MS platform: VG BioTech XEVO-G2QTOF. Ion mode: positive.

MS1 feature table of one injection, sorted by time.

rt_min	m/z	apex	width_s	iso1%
6.89	416.231	1.7e3	4	20
6.89	530.312	1.1e3	4	-
6.89	986.511	9.1e2	4	-
6.89	978.525	7.7e2	2	-
6.89	994.512	7.7e2	2	-
6.89	1019.592	1.8e3	5	38
6.89	1246.631	7.8e2	0	-
6.89	124.085	1.0e3	3	-
6.89	984.514	8.7e2	5	-
6.89	534.336	8.2e2	5	-
6.89	976.454	8.0e2	1	37
6.89	257.155	6.8e2	4	-
6.90	760.362	1.3e3	4	47
6.90	126.100	1.3e3	5	-
6.90	638.344	1.2e3	3	-
6.90	633.338	6.3e2	1	-
6.90	757.362	1.9e3	5	-
6.90	985.516	1.7e3	3	-
6.90	990.552	1.2e3	1	72
6.90	109.066	6.5e2	5	-
6.90	975.451	2.2e3	3	-
6.90	1245.124	1.8e3	5	108
6.90	571.346	6.5e2	1	-
6.90	974.701	6.3e2	2	-
6.90	518.314	1.4e3	5	33
6.90	588.349	9.7e2	3	-
6.90	921.509	9.5e2	2	29
6.90	958.537	1.5e3	2	-
6.90	940.520	1.3e3	4	26
6.90	656.354	1.0e3	2	-
6.90	1477.840	7.4e2	2	-
6.90	634.337	6.4e2	2	-
6.91	978.544	1.4e3	1	-
6.91	211.111	6.6e2	1	-
6.91	263.144	1.3e3	5	25
6.91	996.532	1.0e3	1	-
6.91	239.145	9.1e2	4	-
6.91	1246.111	1.2e3	2	86
6.91	991.555	9.9e2	2	-
6.91	303.188	9.9e2	4	-
